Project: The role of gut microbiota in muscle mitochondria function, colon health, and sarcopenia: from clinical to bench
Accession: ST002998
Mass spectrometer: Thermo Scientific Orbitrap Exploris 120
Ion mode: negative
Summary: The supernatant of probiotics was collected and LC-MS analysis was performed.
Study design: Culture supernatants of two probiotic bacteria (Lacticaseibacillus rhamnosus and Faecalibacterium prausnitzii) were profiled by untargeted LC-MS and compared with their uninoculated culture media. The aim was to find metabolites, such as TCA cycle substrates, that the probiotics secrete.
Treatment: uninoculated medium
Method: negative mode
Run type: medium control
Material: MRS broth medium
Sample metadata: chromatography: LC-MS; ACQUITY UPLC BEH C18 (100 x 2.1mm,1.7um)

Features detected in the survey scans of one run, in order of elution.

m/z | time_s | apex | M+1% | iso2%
743.8 | 250 | 6.8e4 | - | -
495.7 | 250 | 6.5e4 | - | -
1020.5 | 250 | 4.2e4 | - | -
262.1 | 251 | 1.3e6 | - | -
572.2 | 251 | 1.3e6 | - | -
497.1 | 251 | 1.2e6 | 22 | -
244.0 | 251 | 7.2e5 | 10 | -
182.0 | 251 | 6.9e5 | 11 | -
333.1 | 251 | 6.8e5 | 13 | -
474.2 | 251 | 6.3e5 | - | -
691.3 | 251 | 3.3e5 | 31 | 19
488.2 | 251 | 2.2e5 | - | -
437.6 | 251 | 2.2e5 | - | -
528.2 | 251 | 2.1e5 | - | -
434.1 | 251 | 2.1e5 | - | -
505.7 | 251 | 1.7e5 | - | -
574.3 | 251 | 1.6e5 | - | -
519.2 | 251 | 1.6e5 | - | -
659.3 | 251 | 1.5e5 | - | -
564.2 | 251 | 1.2e5 | - | -
506.7 | 251 | 1.1e5 | - | -
748.3 | 251 | 9.5e4 | - | -
846.3 | 251 | 9.0e4 | - | -
138.0 | 251 | 5.6e4 | - | -
810.9 | 251 | 4.7e4 | - | -
833.4 | 251 | 4.4e4 | - | -
682.3 | 251 | 4.0e4 | - | -
395.1 | 252 | 1.7e6 | 15 | 3
359.1 | 252 | 1.3e6 | - | -
623.8 | 252 | 4.8e5 | 32 | -
405.1 | 252 | 3.5e5 | - | -
660.3 | 252 | 3.0e5 | - | -
567.8 | 252 | 2.8e5 | - | -
338.1 | 252 | 2.8e5 | - | -
916.4 | 252 | 1.3e5 | - | -
446.1 | 252 | 1.1e5 | - | -
455.1 | 252 | 9.7e4 | - | -
414.2 | 252 | 9.7e4 | - | -
343.2 | 252 | 8.1e4 | - | -
594.2 | 252 | 7.3e4 | - | -
225.0 | 252 | 7.1e4 | - | -
647.3 | 252 | 6.7e4 | - | -
428.2 | 252 | 6.1e4 | - | -
268.0 | 252 | 5.6e4 | - | -
446.6 | 252 | 8.0e5 | - | -
373.1 | 252 | 5.7e5 | - | -
655.3 | 252 | 4.4e5 | 38 | -
781.4 | 252 | 3.7e5 | 38 | -
212.1 | 252 | 3.7e5 | - | -
430.2 | 252 | 3.5e5 | - | -
624.3 | 252 | 3.3e5 | - | -
247.0 | 252 | 3.0e5 | - | -
700.3 | 252 | 3.0e5 | 39 | -
493.2 | 252 | 2.5e5 | - | -
460.2 | 252 | 2.2e5 | - | -
512.2 | 252 | 2.0e5 | - | -
568.3 | 252 | 1.5e5 | - | -
571.2 | 252 | 1.4e5 | - | -
542.2 | 252 | 1.2e5 | - | -
463.2 | 252 | 1.1e5 | - | -
853.4 | 252 | 1.1e5 | - | -
520.2 | 252 | 1.1e5 | - | -
639.8 | 252 | 9.4e4 | - | -
852.9 | 252 | 8.1e4 | - | -
297.2 | 252 | 7.6e4 | - | -
491.2 | 252 | 7.5e4 | - | -
894.1 | 252 | 7.4e4 | - | -
601.2 | 252 | 4.8e4 | - | -
562.2 | 252 | 4.6e4 | - | -
493.7 | 252 | 3.9e4 | - | -
308.1 | 253 | 1.0e6 | - | -
305.1 | 253 | 5.9e5 | - | -
580.2 | 253 | 4.7e5 | 18 | -
549.2 | 253 | 3.6e5 | - | -
303.1 | 253 | 3.5e5 | - | -
496.2 | 253 | 2.7e5 | - | -
188.1 | 253 | 2.5e5 | - | -
417.2 | 253 | 2.5e5 | - | -
523.2 | 253 | 2.4e5 | - | -
478.2 | 253 | 2.1e5 | - | -
654.3 | 253 | 1.8e5 | - | -
859.4 | 253 | 1.6e5 | - | -
798.9 | 253 | 1.5e5 | 51 | -
654.8 | 253 | 1.5e5 | - | -
858.9 | 253 | 1.5e5 | - | -
614.3 | 253 | 1.4e5 | - | -
527.2 | 253 | 1.4e5 | - | -
616.3 | 253 | 1.4e5 | - | -
424.7 | 253 | 1.3e5 | - | -
590.2 | 253 | 1.2e5 | 43 | -
507.7 | 253 | 1.1e5 | - | -
330.1 | 253 | 1.0e5 | - | -
588.2 | 253 | 7.1e4 | - | -
479.7 | 253 | 6.8e4 | - | -
890.4 | 253 | 6.6e4 | - | -
834.4 | 253 | 5.4e4 | - | -
704.8 | 253 | 4.9e4 | - | -
170.0 | 253 | 4.7e4 | - | -
392.7 | 254 | 1.8e6 | - | -
393.2 | 254 | 7.6e5 | - | -
608.3 | 254 | 7.4e5 | 39 | 11
300.0 | 254 | 7.0e5 | - | -
786.4 | 254 | 5.9e5 | 39 | -
385.2 | 254 | 3.4e5 | - | -
535.2 | 254 | 2.5e5 | - | -
544.2 | 254 | 1.8e5 | 32 | -
315.1 | 254 | 1.5e5 | - | -
850.9 | 254 | 1.4e5 | 61 | -
258.1 | 254 | 1.2e5 | - | -
271.1 | 254 | 1.1e5 | - | -
619.8 | 254 | 1.1e5 | - | -
772.4 | 254 | 1.1e5 | - | -
856.4 | 254 | 1.1e5 | - | -
467.1 | 254 | 1.0e5 | - | -
611.3 | 254 | 1.0e5 | - | -
534.2 | 254 | 8.0e4 | - | -
321.1 | 254 | 7.7e4 | - | -
513.7 | 254 | 7.5e4 | - | -
673.3 | 254 | 7.0e4 | - | -
464.2 | 254 | 6.7e4 | - | -
813.3 | 254 | 6.3e4 | - | -
317.1 | 254 | 7.8e5 | - | -
230.1 | 254 | 6.7e5 | 23 | -
301.1 | 254 | 6.3e5 | - | -
685.3 | 254 | 5.3e5 | 32 | -
639.3 | 254 | 4.6e5 | 37 | -
457.6 | 254 | 4.1e5 | 21 | -
298.1 | 254 | 3.5e5 | - | -
457.2 | 254 | 3.5e5 | - | -
452.2 | 254 | 2.8e5 | - | -
607.2 | 254 | 2.7e5 | - | -
283.3 | 254 | 2.6e5 | - | -
458.0 | 254 | 2.0e5 | - | -
713.8 | 254 | 1.4e5 | 38 | -
558.2 | 254 | 1.4e5 | - | -
531.2 | 254 | 1.2e5 | - | -
563.7 | 254 | 1.2e5 | - | -
699.3 | 254 | 9.8e4 | - | -
751.8 | 254 | 9.0e4 | - | -
200.1 | 254 | 7.0e4 | - | -
759.8 | 254 | 6.2e4 | - | -
470.2 | 255 | 3.3e5 | - | -
778.4 | 255 | 2.8e5 | 41 | -
516.2 | 255 | 2.6e5 | - | -
642.3 | 255 | 2.5e5 | - | -
335.1 | 255 | 2.5e5 | - | -
329.0 | 255 | 2.4e5 | - | -
646.3 | 255 | 2.3e5 | - | -
623.3 | 255 | 2.2e5 | - | -
184.1 | 255 | 1.9e5 | - | -
646.8 | 255 | 1.7e5 | - | -
418.7 | 255 | 1.5e5 | - | -
838.4 | 255 | 1.4e5 | 39 | -
714.3 | 255 | 1.4e5 | - | -
940.4 | 255 | 1.3e5 | - | -
504.2 | 255 | 1.3e5 | - | -
775.3 | 255 | 9.8e4 | - | -
469.2 | 255 | 9.4e4 | - | -
490.2 | 255 | 9.0e4 | - | -
718.8 | 255 | 7.9e4 | - | -
536.7 | 255 | 7.7e4 | - | -
997.5 | 255 | 6.9e4 | - | -
94.0 | 255 | 5.2e4 | - | -
288.0 | 256 | 1.4e6 | - | -
129.0 | 256 | 1.3e6 | - | -
474.2 | 256 | 9.6e5 | - | -
246.1 | 256 | 8.0e5 | - | -
85.0 | 256 | 7.7e5 | - | -
718.3 | 256 | 7.3e5 | 24 | -
386.1 | 256 | 7.2e5 | 15 | -
302.1 | 256 | 5.9e5 | - | -
626.8 | 256 | 5.5e5 | 16 | -
244.0 | 256 | 5.3e5 | - | -
182.0 | 256 | 5.2e5 | - | -
291.1 | 256 | 5.0e5 | - | -
207.0 | 256 | 3.9e5 | - | -
228.1 | 256 | 3.8e5 | - | -
627.3 | 256 | 2.9e5 | - | -
453.1 | 256 | 2.9e5 | - | -
259.1 | 256 | 2.8e5 | - | -
426.1 | 256 | 2.7e5 | - | -
503.7 | 256 | 2.6e5 | - | -
198.0 | 256 | 1.9e5 | - | -
447.2 | 256 | 1.8e5 | - | -
760.3 | 256 | 1.6e5 | - | -
1008.4 | 256 | 1.5e5 | 48 | -
695.8 | 256 | 1.5e5 | - | -
510.2 | 256 | 1.4e5 | - | -
696.3 | 256 | 1.4e5 | - | -
584.2 | 256 | 1.3e5 | - | -
803.9 | 256 | 1.3e5 | - | -
775.8 | 256 | 1.3e5 | - | -
226.0 | 256 | 1.2e5 | - | -
281.2 | 256 | 1.1e5 | - | -
803.4 | 256 | 1.1e5 | - | -
443.1 | 256 | 1.1e5 | - | -
407.7 | 256 | 9.8e4 | - | -
840.4 | 256 | 9.7e4 | - | -
707.9 | 256 | 9.1e4 | - | -
708.4 | 256 | 8.1e4 | - | -
